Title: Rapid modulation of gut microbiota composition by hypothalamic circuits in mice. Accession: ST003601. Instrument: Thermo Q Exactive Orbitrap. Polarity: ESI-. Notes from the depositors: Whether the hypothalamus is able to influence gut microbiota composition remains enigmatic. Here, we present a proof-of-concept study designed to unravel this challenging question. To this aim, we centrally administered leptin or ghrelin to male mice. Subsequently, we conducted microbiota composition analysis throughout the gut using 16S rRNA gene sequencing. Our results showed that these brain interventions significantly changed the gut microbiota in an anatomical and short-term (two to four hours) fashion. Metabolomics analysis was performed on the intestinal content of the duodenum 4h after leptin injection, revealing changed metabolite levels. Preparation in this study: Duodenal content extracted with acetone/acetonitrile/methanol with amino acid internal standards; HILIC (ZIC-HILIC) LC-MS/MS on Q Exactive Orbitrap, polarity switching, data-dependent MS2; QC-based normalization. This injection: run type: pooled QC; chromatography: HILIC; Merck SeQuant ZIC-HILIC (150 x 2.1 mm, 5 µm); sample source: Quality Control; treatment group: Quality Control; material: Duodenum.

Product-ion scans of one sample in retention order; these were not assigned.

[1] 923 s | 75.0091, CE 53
75.0090:999 59.4856:80 55.2046:76 59.0580:75

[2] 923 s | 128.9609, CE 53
84.9434:999 70.1757:269 99.8415:196 54.1805:186 56.3176:149

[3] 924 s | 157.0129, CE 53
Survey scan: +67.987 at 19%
89.0252:999 115.5621:565 111.7478:561 144.3186:549 51.7435:494 55.9336:452 61.2101:452 67.4060:440

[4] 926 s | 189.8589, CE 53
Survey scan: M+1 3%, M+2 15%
61.9884:999 143.8665:563 161.8770:398 189.8609:51 91.9904:50

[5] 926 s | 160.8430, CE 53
160.8435:999 91.9912:102 115.1216:88 60.0782:76

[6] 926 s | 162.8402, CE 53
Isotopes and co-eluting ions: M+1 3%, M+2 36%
162.8408:999 61.9884:131 91.9897:89 91.9944:83 156.0176:80 69.8971:75

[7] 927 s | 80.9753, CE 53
53.1936:999 59.6825:987 60.3119:963 50.7845:896

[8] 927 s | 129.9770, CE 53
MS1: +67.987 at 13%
61.9884:999 91.9922:65 88.0411:53 103.1223:45 127.8366:43 70.0626:40

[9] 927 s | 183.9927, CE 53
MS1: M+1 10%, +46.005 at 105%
68.9958:999 69.9992:437 113.9905:181 57.9761:83 141.9791:79

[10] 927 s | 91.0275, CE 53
53.5316:999 50.1684:885 55.6655:867

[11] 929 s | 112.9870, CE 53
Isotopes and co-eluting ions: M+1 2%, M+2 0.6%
68.9958:999

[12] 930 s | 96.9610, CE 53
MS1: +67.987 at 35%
96.9611:999 79.9578:378 78.9595:325

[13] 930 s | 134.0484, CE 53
134.0486:999 107.0377:481 92.0263:215 64.0001:99

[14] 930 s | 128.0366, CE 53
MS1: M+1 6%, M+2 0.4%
84.9438:999 51.1890:224 50.2471:174

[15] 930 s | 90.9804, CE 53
79.5935:999 89.3695:850 51.6620:813

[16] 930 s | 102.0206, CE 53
91.9924:999 91.9456:793 80.8574:774 60.9116:700 87.5536:689 67.8305:625

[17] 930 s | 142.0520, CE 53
91.9912:999 122.6172:720 79.4753:711 120.4104:659 135.0327:657 82.1573:637 99.5287:590

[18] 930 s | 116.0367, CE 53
91.9909:999 109.5289:958 67.9251:956 103.0142:935 68.3367:906 58.1790:873 101.7982:858

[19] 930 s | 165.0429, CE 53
96.9612:999 78.9594:404 91.9893:194 79.9576:159 96.9707:144 77.9293:135 80.0948:127

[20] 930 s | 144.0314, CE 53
70.2245:999 64.1396:912 139.2957:890 89.9099:887 84.4999:868 53.6317:819 73.4826:802 53.6722:790 60.3345:773 56.5651:750 60.5665:731

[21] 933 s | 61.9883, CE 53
61.9884:999

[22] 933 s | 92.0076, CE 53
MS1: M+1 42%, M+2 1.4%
88.8649:999 79.9151:899 66.8801:887 63.9045:841 54.0449:832 50.0025:789 68.0338:787 89.9356:768 63.0792:757 88.0068:745 51.9893:665

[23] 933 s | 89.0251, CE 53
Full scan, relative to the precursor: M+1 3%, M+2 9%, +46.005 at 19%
89.0252:999 71.5370:34 56.2810:34 87.0096:32 71.0142:31 67.1945:30 51.6898:24 50.3685:24 60.3965:23

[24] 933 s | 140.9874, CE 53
74.2010:999 59.6975:926 56.0515:917 62.3721:899 71.9284:817 63.5358:771

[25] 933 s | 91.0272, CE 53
69.8150:999 62.3605:995 70.9354:908 54.8053:893 61.0696:857

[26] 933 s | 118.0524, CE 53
74.0251:999 91.9889:863 110.6524:685 62.8048:667 51.1966:623 71.4996:613

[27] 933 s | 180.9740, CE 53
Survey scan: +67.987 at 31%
91.9933:999 92.9210:914 91.9879:729 171.1057:663 94.0371:563

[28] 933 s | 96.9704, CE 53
79.9578:999 78.9594:932 85.0157:44

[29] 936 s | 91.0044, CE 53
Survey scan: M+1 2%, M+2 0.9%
50.6636:999 50.6280:988 84.1912:987 50.9079:979 72.7273:964 72.3679:925 50.2315:818

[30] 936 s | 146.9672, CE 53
61.9883:999

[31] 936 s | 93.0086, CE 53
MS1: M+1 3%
86.9522:999 54.3709:910 79.3230:896 50.8866:823

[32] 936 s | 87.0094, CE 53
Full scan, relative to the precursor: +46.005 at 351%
51.1904:999 51.4873:854

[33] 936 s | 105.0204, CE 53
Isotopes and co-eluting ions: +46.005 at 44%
59.0139:999 91.9908:205 57.0763:135 59.9924:135

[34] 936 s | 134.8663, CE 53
92.0262:999 134.8671:813 65.0146:417 89.0251:274 66.0098:175 91.9916:152 127.0076:97 56.9824:68

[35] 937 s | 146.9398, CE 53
61.9883:999

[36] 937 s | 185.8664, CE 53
61.9884:999 139.8742:641 57.9756:431 91.9903:397 157.8843:291

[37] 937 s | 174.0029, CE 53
61.9883:999 91.9905:260 128.0365:254 95.1118:170

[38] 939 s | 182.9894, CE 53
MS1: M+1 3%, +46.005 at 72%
68.9959:999 112.9871:236

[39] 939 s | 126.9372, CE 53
82.9466:999 120.0078:135 104.0369:131 68.0279:130

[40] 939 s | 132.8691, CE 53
132.8692:999 68.9958:631 115.0051:577 71.0141:440 91.9903:197 112.9870:137 51.9300:88
